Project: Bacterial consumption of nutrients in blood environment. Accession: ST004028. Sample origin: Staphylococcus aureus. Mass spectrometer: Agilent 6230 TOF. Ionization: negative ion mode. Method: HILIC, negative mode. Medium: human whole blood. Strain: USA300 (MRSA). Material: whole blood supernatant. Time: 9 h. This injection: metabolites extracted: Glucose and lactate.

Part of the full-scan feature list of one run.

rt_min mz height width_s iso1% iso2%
3.26 529.105 6.4e3 24 - -
3.26 177.042 6.2e3 38 - -
3.28 165.020 2.7e4 86 - -
3.28 157.862 2.1e4 54 - -
3.28 154.867 1.8e4 60 - -
3.28 238.956 7.6e3 15 - -
3.28 202.017 6.1e3 13 - -
3.28 193.938 6.0e3 56 - -
3.29 404.106 1.2e4 22 - -
3.29 156.865 1.2e4 55 - -
3.29 387.114 1.0e4 18 - -
3.29 70.946 9.3e3 85 - -
3.29 139.012 6.8e3 17 - -
3.29 190.020 6.4e3 41 - -
3.29 643.212 6.3e3 13 - -
3.31 173.044 1.2e4 28 - -
3.31 499.170 1.1e4 17 - -
3.31 100.003 9.7e3 88 - -
3.31 156.923 9.3e3 98 - -
3.31 431.127 7.9e3 75 - -
3.31 445.125 7.5e3 11 - -
3.31 482.135 6.8e3 8 - -
3.31 499.307 6.8e3 46 - -
3.31 455.110 6.5e3 7 - -
3.33 157.010 1.4e4 125 - -
3.33 420.128 1.3e4 19 - -
3.33 621.229 1.2e4 16 - -
3.34 116.927 2.5e4 60 - -
3.34 200.096 1.6e4 91 - -
3.34 183.026 9.3e3 21 - -
3.34 445.131 7.8e3 39 - -
3.34 230.005 7.4e3 9 - -
3.36 175.037 8.8e3 20 - -
3.36 166.013 8.4e3 14 - -
3.36 339.096 8.3e3 10 - -
3.38 116.951 1.3e4 21 - -
3.38 378.239 1.3e4 14 - -
3.38 211.945 1.0e4 7 - -
3.38 242.090 9.7e3 61 - -
3.38 476.220 8.1e3 9 - -
3.39 299.146 1.3e4 28 - -
3.39 235.082 1.2e4 4 - -
3.39 202.093 1.2e4 49 - -
3.39 293.065 9.5e3 16 - -
3.39 317.028 7.5e3 13 - -
3.39 253.043 7.0e3 6 - -
3.39 379.147 6.2e3 11 - -
3.39 271.062 6.2e3 13 - -
3.41 171.055 2.4e4 74 - -
3.41 235.961 1.9e4 17 - -
3.41 823.552 1.2e4 15 55 -
3.41 301.068 1.1e4 27 - -
3.41 254.911 8.5e3 14 - -
3.41 251.074 6.8e3 8 - -
3.41 320.090 6.2e3 11 - -
3.43 277.069 1.4e4 13 - -
3.43 392.109 1.3e4 17 - -
3.43 179.053 1.1e4 69 - -
3.43 248.042 7.9e3 53 - -
3.43 72.943 7.8e3 94 - -
3.43 298.083 6.2e3 15 - -
3.43 681.316 6.1e3 13 - -
3.44 439.238 1.4e4 66 - -
3.44 304.089 1.0e4 12 - -
3.44 149.012 9.2e3 12 - -
3.44 161.040 8.7e3 92 - -
3.44 219.052 7.9e3 47 - -
3.44 284.967 7.6e3 15 - -
3.44 222.044 6.7e3 10 - -
3.44 309.142 6.5e3 11 - -
3.44 229.110 6.4e3 5 - -
3.44 279.073 6.2e3 13 - -
3.46 211.928 1.2e4 28 - -
3.46 469.128 9.4e3 14 - -
3.48 221.901 1.6e4 62 - -
3.48 453.104 1.5e4 16 - -
3.49 393.100 2.7e4 16 - -
3.49 401.128 1.5e4 16 - -
3.49 659.096 1.2e4 14 29 -
3.49 239.032 1.1e4 19 - -
3.49 699.111 7.6e3 18 - -
3.51 264.933 1.1e4 23 - -
3.51 257.817 1.1e4 51 - -
3.51 607.130 7.7e3 15 - -
3.51 779.052 7.0e3 15 - -
3.51 819.069 6.7e3 16 - -
3.53 566.157 1.0e4 15 - -
3.53 97.966 7.2e3 65 - -
3.53 222.048 6.1e3 11 - -
3.54 240.098 1.7e4 87 - -
3.54 721.095 1.2e4 15 - -
3.54 617.154 1.1e4 15 - -
3.54 214.009 8.7e3 48 - -
3.54 251.076 6.9e3 14 - -
3.54 223.899 6.5e3 47 - -
3.54 975.606 6.3e3 46 - -
3.54 167.019 6.0e3 32 - -
3.54 266.051 6.0e3 11 - -
3.56 571.496 3.1e4 67 - -
3.56 498.304 2.4e4 74 - -
